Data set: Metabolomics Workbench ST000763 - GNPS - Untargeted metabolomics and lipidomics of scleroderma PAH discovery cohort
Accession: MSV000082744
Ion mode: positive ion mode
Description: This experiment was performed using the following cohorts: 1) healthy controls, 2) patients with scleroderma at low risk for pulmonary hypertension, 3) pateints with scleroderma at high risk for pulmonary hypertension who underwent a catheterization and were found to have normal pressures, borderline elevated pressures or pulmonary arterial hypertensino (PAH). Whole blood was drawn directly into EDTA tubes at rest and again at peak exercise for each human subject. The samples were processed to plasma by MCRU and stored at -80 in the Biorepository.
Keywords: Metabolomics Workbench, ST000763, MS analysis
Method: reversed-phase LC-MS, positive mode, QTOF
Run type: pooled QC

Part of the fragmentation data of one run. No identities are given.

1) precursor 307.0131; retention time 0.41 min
mz;Abundance [%]
112.8930;0.7
136.9397;1.0
188.0728;1.0
201.0525;0.7
208.9650;0.8
224.9882;0.8
225.0433;1.2
225.0947;1.2
247.0243;0.8
247.1328;0.9
265.0271;0.7
290.1007;1.1
307.0135;100.0

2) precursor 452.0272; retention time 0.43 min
mz;Abundance [%]
219.1758;1.1
267.1602;1.0
332.0614;7.9
354.0496;36.5
354.1981;1.3
368.8385;1.6
370.0219;100.0
392.0695;1.6
392.1129;3.0
399.2808;1.2
417.3081;2.0
452.0261;48.2

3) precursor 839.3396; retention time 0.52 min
mz;Abundance [%]
425.1345;54.0
451.7235;1.1
453.1646;100.0
839.3352;12.1

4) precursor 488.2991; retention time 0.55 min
mz;Abundance [%]
60.0825;0.6
74.0979;18.2
101.1109;1.1
102.1279;13.5
119.0876;1.6
135.0820;1.0
415.2136;4.0
471.3300;0.9
488.2982;100.0

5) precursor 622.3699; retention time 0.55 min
mz;Abundance [%]
105.0692;0.8
207.1540;0.6
208.1031;3.8
208.1305;4.2
208.1737;1.5
219.1740;51.0
337.1105;1.5
387.1815;17.3
404.1896;7.4
404.2102;5.7
415.2105;8.9
426.1335;1.1
437.1917;10.2
438.1986;2.0
453.1592;4.6
605.2365;2.7
622.3766;100.0

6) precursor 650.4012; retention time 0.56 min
mz;Abundance [%]
119.0864;6.2
135.0787;1.1
203.1409;1.3
219.1746;59.4
236.1407;0.7
281.1380;1.1
415.2112;25.7
432.2422;7.5
437.1951;1.6
453.1623;1.8
454.1692;2.3
650.4040;100.0

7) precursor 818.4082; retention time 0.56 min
mz;Abundance [%]
105.0697;1.5
119.0855;10.9
135.0803;3.1
267.1231;2.5
281.1380;6.2
295.1166;1.9
387.1800;31.2
397.1995;1.8
404.2071;18.5
415.2109;100.0
432.2377;47.3
818.4106;22.7

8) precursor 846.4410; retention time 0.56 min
mz;Abundance [%]
119.0857;14.6
133.0653;1.1
135.0807;7.1
147.0652;1.3
277.1074;1.2
281.1384;16.5
295.1177;5.9
397.2011;6.4
413.8934;2.0
415.2101;100.0
432.2362;54.9
846.4376;17.7

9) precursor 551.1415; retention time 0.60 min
mz;Abundance [%]
431.2414;1.1
453.1665;100.0
491.1281;3.2
551.1394;15.2

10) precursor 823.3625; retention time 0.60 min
mz;Abundance [%]
409.1610;21.1
437.1936;100.0
453.1669;2.7
823.3646;33.7

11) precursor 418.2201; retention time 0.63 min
mz;Abundance [%]
91.0547;1.4
107.0851;1.9
117.0700;1.4
118.0723;1.5
119.0499;1.2
119.0856;47.7
120.0889;43.6
121.0925;11.7
122.0951;1.9
129.0520;1.1
133.0640;1.2
135.0803;4.3
136.0839;4.3
137.0864;2.3
249.1119;1.0
267.1240;2.1
283.1454;1.8
284.1439;1.1
297.1241;1.9
401.2009;2.9
401.2190;1.1
418.2180;100.0

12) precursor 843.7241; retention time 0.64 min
mz;Abundance [%]
119.0849;1.5
135.0772;1.6
394.2906;3.6
412.2047;4.6
415.1946;6.4
415.2052;1.5
415.2242;2.0
416.2032;7.7
429.2058;3.7
429.2388;8.1
429.2614;5.6
429.3016;3.7
430.2173;1.6
432.2371;7.8
432.2492;1.9
437.1680;2.8
437.2037;7.2
453.1637;100.0
454.1672;4.8
455.1570;10.4
456.1786;8.0
457.1533;4.8

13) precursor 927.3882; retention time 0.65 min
mz;Abundance [%]
437.1909;1.0
453.1620;11.7
454.1740;1.4
455.1625;1.8
513.1202;3.4
513.1769;100.0
867.3626;17.8
927.3776;55.6

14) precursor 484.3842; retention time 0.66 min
mz;Abundance [%]
69.0472;16.8
89.0586;7.6
119.0847;8.9
133.0888;11.0
151.0972;4.1
177.1176;6.3
195.1250;5.2
239.1484;7.8
283.1770;45.4
295.2347;4.1
403.3140;4.7
413.3069;6.5
416.2032;6.8
416.2203;9.8
431.3120;6.8
431.3509;9.6
440.3332;9.3
449.3456;39.4
449.3817;4.1
467.1835;7.8
467.3565;50.6
484.3810;100.0

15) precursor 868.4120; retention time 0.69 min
mz;Abundance [%]
452.7245;1.1
453.1656;100.0
454.1700;99.6

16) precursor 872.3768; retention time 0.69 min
mz;Abundance [%]
119.0869;2.3
415.2086;14.0
432.2396;8.9
437.1945;4.8
438.2012;5.1
441.2129;7.6
453.1670;10.3
454.1681;23.2
455.1676;62.2
456.1689;100.0
457.1721;95.9
458.1731;50.1
458.2291;4.6
852.3854;1.4
872.3769;66.5

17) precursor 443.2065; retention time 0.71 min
mz;Abundance [%]
91.0509;2.1
115.0579;1.0
119.0860;60.2
133.0661;2.8
145.1058;1.6
147.1155;2.7
269.2126;0.7
323.1852;3.2
344.3025;3.3
360.9590;1.7
390.3091;0.9
408.2547;1.8
425.2550;0.9
426.3413;0.9
443.2089;100.0

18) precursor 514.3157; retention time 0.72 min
mz;Abundance [%]
55.0578;0.7
83.0871;2.6
100.1135;26.5
119.0859;12.3
135.0806;2.9
207.0630;0.6
281.1384;2.5
295.1163;0.6
303.1234;1.0
380.1073;0.6
397.2010;0.7
415.2112;24.7
454.1612;2.5
512.6810;0.7
514.3144;100.0

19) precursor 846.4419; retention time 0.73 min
mz;Abundance [%]
119.0857;12.8
133.0648;1.1
135.0807;5.6
281.1379;13.9
295.1174;4.3
397.2007;4.7
413.8916;1.5
415.2092;100.0
432.2360;38.2
846.4374;13.6

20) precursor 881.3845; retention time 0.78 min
mz;Abundance [%]
437.1890;1.0
453.1657;17.8
467.1821;100.0
881.3829;18.7

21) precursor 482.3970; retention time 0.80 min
mz;Abundance [%]
161.1310;6.4
215.1743;5.2
265.2137;6.1
279.2320;5.7
283.1729;8.9
291.2319;6.0
305.2466;8.9
313.2495;5.2
315.2335;6.9
343.2615;6.3
369.3151;7.1
375.3110;5.8
387.3271;15.8
401.3402;26.1
411.3281;36.3
419.3475;10.2
421.2197;6.6
422.2200;32.9
429.3340;92.5
447.3468;100.0
465.3207;6.2
465.3555;85.0

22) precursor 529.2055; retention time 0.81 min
mz;Abundance [%]
100.1131;0.8
101.1076;0.7
115.0883;1.3
119.0855;0.9
143.1554;1.9
325.1193;0.6
334.1170;0.8
341.1194;0.7
376.1272;0.9
394.1399;1.4
409.1748;11.7
416.2154;1.4
437.1582;1.3
451.1756;0.7
457.1862;1.8
467.2003;1.2
469.1275;0.7
469.1465;1.1
473.1461;51.9
501.2038;1.0
511.2027;1.6
529.2068;100.0

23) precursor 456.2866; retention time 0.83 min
mz;Abundance [%]
59.0623;2.1
60.0817;0.9
88.1133;47.9
119.0865;2.9
147.1163;1.1
156.1380;2.2
261.1100;1.2
279.2296;1.9
303.2340;1.9
339.3160;1.3
375.3226;5.9
385.3128;5.1
393.3421;1.8
397.2198;3.2
403.3166;13.0
421.3344;16.6
439.2295;1.1
439.2609;0.9
439.3395;20.2
456.2855;100.0

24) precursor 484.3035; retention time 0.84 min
mz;Abundance [%]
69.0463;1.2
88.0779;2.1
88.1138;38.9
100.1134;3.6
133.0663;1.4
133.0885;1.8
163.1453;1.3
251.1292;1.7
291.2310;2.8
305.2398;1.2
333.2789;1.5
387.3271;1.6
389.3443;5.3
403.3562;13.6
413.3399;14.9
431.3098;2.0
431.3488;25.7
449.3251;2.1
449.3592;21.0
467.3337;1.6
467.3702;20.1
484.3033;100.0

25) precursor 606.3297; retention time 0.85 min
mz;Abundance [%]
100.1110;4.3
102.1288;2.9
102.1335;2.3
155.0912;0.6
192.1353;0.7
192.1496;3.4
256.3021;10.2
331.1360;2.2
377.0848;0.9
387.2021;2.3
395.0821;3.5
437.2027;2.5
451.1597;28.3
459.1672;0.5
490.1183;1.6
544.1652;2.2
550.2653;15.1
550.2878;4.3
553.4254;1.1
571.4363;1.1
606.3336;100.0

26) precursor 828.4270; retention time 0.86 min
mz;Abundance [%]
119.0862;10.8
133.0662;1.8
135.0769;1.8
199.1128;2.0
217.1220;1.7
247.1331;2.7
256.2989;8.7
263.1289;13.0
281.1445;2.4
369.1761;1.9
397.1999;86.8
413.2606;1.5
414.2267;100.0
415.2090;32.0
416.2183;2.0
432.2353;13.6
432.2688;1.2
437.1953;9.8
438.1924;8.1
454.1710;1.5
460.2642;2.6
828.4297;43.7

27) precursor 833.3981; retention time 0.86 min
mz;Abundance [%]
249.1058;10.3
256.2993;47.2
257.3026;12.0
258.3012;3.6
267.1260;3.7
401.1953;14.6
415.2169;9.5
416.2115;9.1
419.1540;4.2
419.1902;100.0
419.2547;13.0
421.1808;4.6
421.2226;24.1
435.1746;11.7
437.1906;49.6
437.2127;3.9
447.2165;4.7
633.1232;7.5
773.3138;7.8
773.3452;7.8
773.3904;12.5
833.4063;98.7

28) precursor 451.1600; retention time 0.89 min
mz;Abundance [%]
119.0848;1.4
120.0890;1.0
147.0198;1.9
165.0300;3.5
175.0154;6.2
181.0269;2.4
231.0785;2.6
275.0624;2.8
275.0780;1.7
313.1163;1.1
321.0341;1.3
331.1293;22.4
339.0357;2.6
347.0818;1.2
377.0922;8.9
387.1895;10.3
395.1010;33.2
433.1523;8.9
434.1582;1.6
434.1815;5.2
434.3069;1.0
451.1636;100.0

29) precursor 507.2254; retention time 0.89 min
mz;Abundance [%]
119.0839;2.7
147.0130;2.2
191.1409;2.3
256.3036;5.3
257.3042;3.3
321.0235;2.2
331.1346;19.8
339.0433;3.0
339.2540;15.2
365.1412;5.5
377.0922;6.8
387.1775;2.4
387.1991;14.9
395.0966;26.5
429.3050;2.6
433.1488;6.0
434.1614;2.6
451.1643;100.0
454.3326;5.2
490.2266;1.8
490.3559;7.7
507.2268;11.1

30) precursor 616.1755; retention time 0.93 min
mz;Abundance [%]
89.0593;0.9
133.0869;0.9
177.1134;0.6
229.2156;0.7
256.2993;46.7
257.3028;28.3
270.3160;2.0
271.3156;0.9
409.1114;0.6
415.2546;0.8
433.1572;0.6
437.1955;0.6
459.2818;2.6
465.1731;1.3
498.1522;1.5
512.5974;0.7
543.1565;0.6
557.1589;9.3
599.2545;1.5
599.4111;0.7
599.4341;2.0
616.1759;100.0

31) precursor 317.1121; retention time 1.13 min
mz;Abundance [%]
71.0866;2.8
81.0703;2.4
95.0835;2.4
97.1020;4.1
98.1061;2.9
123.1167;2.7
124.1219;2.3
138.1356;2.9
151.1149;3.0
156.1447;6.1
196.9181;3.9
196.9472;3.9
229.1157;2.1
236.2435;3.5
246.2282;14.3
256.9609;7.6
264.2418;18.3
282.2504;68.6
299.1665;2.4
299.2495;3.0
300.2614;40.5
317.1155;100.0

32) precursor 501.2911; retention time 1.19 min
mz;Abundance [%]
59.0629;26.7
102.1326;0.5
119.0870;1.0
203.1390;0.8
225.1647;0.6
301.1472;0.9
405.3003;1.1
419.1863;8.2
442.2491;2.5
456.2581;2.6
465.3627;2.0
483.4002;0.6
484.3540;2.4
499.6776;2.7
501.2907;100.0

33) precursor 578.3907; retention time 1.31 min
mz;Abundance [%]
104.1079;2.4
184.0729;10.1
451.1615;2.0
502.3262;6.9
520.3386;100.0
561.2736;2.3
578.3904;17.2

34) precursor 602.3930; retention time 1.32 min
mz;Abundance [%]
104.1073;2.5
184.0727;8.7
526.3287;6.0
542.3199;1.4
544.3381;100.0
602.3889;15.6

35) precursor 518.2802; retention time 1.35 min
mz;Abundance [%]
86.0979;3.0
88.1132;12.6
146.9806;24.2
239.2341;1.8
313.2726;38.4
335.2580;1.9
415.2108;2.7
459.2472;100.0
483.3217;1.8

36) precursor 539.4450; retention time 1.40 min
mz;Abundance [%]
223.1739;4.7
319.1913;3.7
343.2580;4.0
373.3174;3.6
375.3629;4.2
379.2854;4.2
391.3574;10.8
393.3737;3.6
405.3739;6.8
407.3131;5.5
441.1876;4.4
457.4004;3.2
467.3880;7.9
468.3728;5.1
468.3941;3.9
485.3996;10.4
486.3945;11.1
498.2772;3.2
503.4079;42.1
504.4125;38.3
521.4202;100.0
522.4184;21.8

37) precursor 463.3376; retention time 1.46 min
mz;Abundance [%]
59.0633;7.1
60.0835;5.1
183.0998;12.3
211.1280;2.1
239.1632;2.7
247.1695;2.0
257.0337;3.9
300.2658;2.1
303.2303;4.2
342.0246;1.7
362.2230;3.4
370.7349;3.6
403.2310;1.7
404.2412;1.9
410.3159;1.7
417.1591;1.9
427.3195;2.5
428.3154;5.2
445.3326;2.9
445.3727;1.9
446.3325;5.6
463.3399;100.0

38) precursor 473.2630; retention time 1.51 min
mz;Abundance [%]
59.0630;18.9
71.0633;0.6
456.3680;4.0
473.2620;100.0

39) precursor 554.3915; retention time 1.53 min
mz;Abundance [%]
104.1070;2.4
184.0731;12.8
478.3269;7.7
496.3377;100.0
554.3910;13.4

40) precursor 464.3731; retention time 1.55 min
mz;Abundance [%]
119.0834;5.7
135.1118;4.7
149.0963;6.8
153.0904;4.7
163.1460;25.1
167.1068;9.9
175.1539;4.0
187.1459;12.6
205.1611;21.4
223.1680;75.7
271.2462;4.4
275.2052;5.0
313.2480;4.2
387.3210;13.2
393.3091;4.0
401.3412;19.4
411.3224;38.5
429.3316;46.9
447.1627;28.7
447.2010;6.8
447.3453;100.0
464.3709;81.5

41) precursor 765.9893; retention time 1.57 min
mz;Abundance [%]
104.1064;2.8
459.2456;24.4
518.3210;100.0
519.3207;8.9
765.9878;23.5

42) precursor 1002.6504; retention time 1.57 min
mz;Abundance [%]
104.1078;1.0
459.2466;1.8
475.2158;0.6
478.3310;1.5
496.3359;7.5
497.3428;0.8
518.3224;8.3
519.3250;0.7
534.2921;7.7
537.2825;0.7
568.3331;1.1
754.9760;0.6
754.9948;1.0
910.5428;0.9
991.6675;18.8
992.6406;0.8
992.6801;1.5
1002.6517;100.0

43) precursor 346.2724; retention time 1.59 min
mz;Abundance [%]
88.1134;1.4
98.9850;25.9
115.1233;2.3
168.0142;1.5
172.9828;1.6
174.9937;13.9
176.9888;8.1
194.0200;1.6
214.0513;3.4
242.0120;1.5
251.0018;6.8
252.9967;14.7
265.2181;1.5
269.2303;1.5
284.0200;3.5
302.0227;6.2
329.0055;47.4
329.0825;3.9
329.0963;1.5
329.2136;1.8
329.2632;2.0
346.2746;100.0

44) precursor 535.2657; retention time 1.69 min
mz;Abundance [%]
59.0631;15.4
104.1048;0.7
183.0371;0.5
255.1548;1.8
293.1766;0.9
363.1818;0.6
435.1682;1.0
475.2469;1.2
475.2973;1.0
476.2165;1.7
477.2081;1.4
482.3707;0.6
499.3878;1.1
500.3829;0.9
517.3691;0.7
517.3925;0.9
518.3991;0.8
535.2687;100.0

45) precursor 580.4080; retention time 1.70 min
mz;Abundance [%]
104.1076;2.0
184.0731;11.3
497.0899;1.3
504.3438;5.7
522.3544;100.0
539.1394;2.2
580.4070;19.2

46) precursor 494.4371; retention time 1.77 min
mz;Abundance [%]
86.0973;4.3
88.1135;41.5
125.0015;3.3
163.0139;3.2
184.0463;2.6
229.0061;7.2
256.3019;2.8
343.2541;2.2
365.1677;4.0
421.2466;3.8
435.1660;11.2
435.2789;10.9
437.1760;5.8
438.1788;12.3
441.3647;2.9
459.3454;3.4
459.3827;2.5
476.3665;2.9
477.2139;17.4
477.3014;7.0
477.3979;5.0
494.4399;100.0

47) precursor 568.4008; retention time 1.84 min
mz;Abundance [%]
104.1075;2.1
184.0725;13.7
492.3428;5.9
510.3545;100.0
568.4056;19.8

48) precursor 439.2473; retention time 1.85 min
mz;Abundance [%]
107.0853;1.8
119.0843;2.4
129.0541;1.4
133.0641;3.7
135.0798;6.5
149.0955;1.3
159.1145;2.6
161.1321;3.0
199.1106;1.9
207.1003;5.7
263.1291;6.4
305.1728;3.3
318.1869;1.2
319.1936;100.0
320.1973;2.6
327.2863;2.1
379.2180;13.9
379.2489;3.6
394.3631;1.4
404.3219;1.2
422.3541;3.4
439.2472;67.7

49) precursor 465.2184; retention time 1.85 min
mz;Abundance [%]
119.0853;7.2
131.0831;4.8
147.0260;2.2
167.0614;3.3
195.0403;2.3
197.0701;6.7
220.1242;26.1
222.1382;2.2
223.1499;8.9
225.0685;5.9
234.1373;2.3
235.1474;100.0
237.1628;25.8
259.0144;6.8
281.1069;9.5
299.1206;6.0
313.1339;7.8
331.1459;51.1
430.3393;3.8
447.3351;2.3
448.3503;10.7
465.2165;35.8

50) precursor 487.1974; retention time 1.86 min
mz;Abundance [%]
157.0635;0.5
171.1420;0.8
219.0557;11.4
353.1274;7.8
428.2794;0.9
429.2286;1.0
434.3711;1.8
452.3715;0.6
470.3913;2.1
487.2007;100.0

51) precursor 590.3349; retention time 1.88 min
mz;Abundance [%]
59.0627;1.9
88.1119;2.6
100.1122;3.8
165.0321;1.0
183.0399;3.6
184.0739;1.2
229.0025;12.6
310.2403;1.0
379.0974;2.0
379.1109;2.4
435.1685;57.4
459.3416;1.0
473.2648;3.4
491.2339;14.1
493.4066;2.4
510.4370;3.9
532.3328;7.0
537.4290;1.3
555.4272;1.1
555.4516;2.0
573.4429;2.7
590.3361;100.0

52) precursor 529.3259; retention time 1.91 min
mz;Abundance [%]
89.0596;1.7
104.1086;7.9
133.0879;2.9
178.1146;2.0
240.0972;1.6
327.2974;2.6
328.2032;5.2
329.2032;4.9
330.2098;5.3
336.6605;1.5
433.2020;2.9
445.2017;3.6
470.2935;2.2
473.1255;48.7
488.2018;2.0
492.2645;1.6
492.3423;16.4
493.3227;4.3
499.7926;5.7
512.4023;1.5
512.4219;3.5
529.3290;100.0

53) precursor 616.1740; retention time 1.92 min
mz;Abundance [%]
89.0608;0.8
133.0852;1.4
134.0907;0.6
177.1112;0.9
415.2518;1.5
416.2556;3.8
417.2579;4.8
498.1510;1.0
557.1585;10.6
599.4612;1.8
616.1753;100.0

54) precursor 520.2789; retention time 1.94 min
mz;Abundance [%]
83.0511;1.4
119.0870;1.1
133.0650;1.4
171.1160;3.4
175.0155;1.8
184.0736;1.8
227.0471;2.2
257.0575;2.1
283.1075;4.1
313.1190;24.5
369.1773;3.1
447.1917;43.4
503.2550;100.0
520.2845;19.8

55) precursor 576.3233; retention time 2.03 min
mz;Abundance [%]
88.1134;35.6
119.0860;14.3
133.0647;3.0
135.0799;0.6
235.1470;1.0
243.1027;0.6
263.1278;5.7
307.1193;1.7
397.2014;5.8
411.1813;2.8
433.1535;0.8
531.2743;36.1
574.4885;1.1
576.3234;100.0

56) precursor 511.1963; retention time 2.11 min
mz;Abundance [%]
104.1090;0.7
184.0729;3.8
185.0746;1.3
455.1357;45.1
493.3447;2.0
511.1989;100.0

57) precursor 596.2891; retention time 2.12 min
mz;Abundance [%]
88.1134;33.6
280.2260;3.3
293.2382;2.7
392.3606;2.6
406.3740;10.1
436.3495;3.6
533.2105;5.5
536.1902;5.6
536.2812;5.4
536.3242;3.1
537.3038;5.6
543.4458;5.6
543.4932;3.1
560.4642;10.5
560.4891;8.3
561.4767;7.2
561.4948;3.1
578.4182;4.5
578.4819;40.8
579.4387;3.9
579.4993;2.9
596.2885;100.0

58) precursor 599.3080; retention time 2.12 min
mz;Abundance [%]
69.0468;8.7
111.0922;2.7
119.0858;15.4
133.0648;2.5
217.1598;1.2
219.1753;11.6
263.1289;3.5
307.1173;2.3
321.2735;1.5
346.1785;1.8
397.2043;6.3
411.1767;3.9
470.2266;5.2
526.2940;3.4
531.2723;68.0
539.1586;1.3
539.2984;1.7
539.3309;1.3
539.3552;1.6
581.4594;2.7
581.5147;1.3
599.3102;100.0

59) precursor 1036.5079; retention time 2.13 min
mz;Abundance [%]
119.0862;3.8
133.0648;1.2
263.1272;1.7
307.1176;1.8
397.2009;6.1
411.1790;3.6
489.2166;1.6
531.2737;100.0
548.2991;41.6
1036.5090;34.5

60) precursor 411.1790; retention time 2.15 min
mz;Abundance [%]
105.0677;2.2
133.0638;39.1
135.0790;2.0
215.1068;2.2
261.1213;2.0
268.1284;2.1
277.1095;3.8
296.1754;2.8
308.1428;2.2
308.1602;7.2
310.1705;100.0
327.0757;4.1
351.1913;14.7
351.2068;10.3
369.1281;2.9
370.2128;2.4
370.2403;2.4
375.3191;3.4
393.2971;2.0
393.3377;3.5
394.3642;4.5
411.1791;61.7

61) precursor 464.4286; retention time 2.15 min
mz;Abundance [%]
57.0727;2.0
84.0804;2.4
88.1124;84.4
155.0096;1.8
163.1485;3.2
171.1372;84.9
223.1684;4.8
292.3000;48.8
310.3108;27.5
345.2170;1.8
390.2794;9.1
401.3286;4.6
401.3442;1.9
411.3278;6.8
411.3446;3.4
429.3372;11.8
446.3000;29.7
447.3412;22.7
464.4286;100.0

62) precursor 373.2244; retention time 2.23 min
mz;Abundance [%]
95.0896;5.3
161.1265;6.2
183.1730;2.9
246.2355;5.9
263.2399;3.5
264.2450;14.8
286.1607;1.8
290.1180;2.8
295.1940;100.0
313.1239;1.9
313.2119;5.7
315.1711;5.6
320.3050;4.8
332.1946;2.0
338.2970;10.9
338.3216;5.5
355.2196;12.2
355.2404;3.1
356.1017;20.6
356.2000;5.1
356.2844;12.0
356.3182;4.1

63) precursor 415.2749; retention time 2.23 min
mz;Abundance [%]
119.0855;4.1
294.2587;1.2
295.1946;100.0
313.2075;1.8
355.2153;14.7
355.2493;6.5
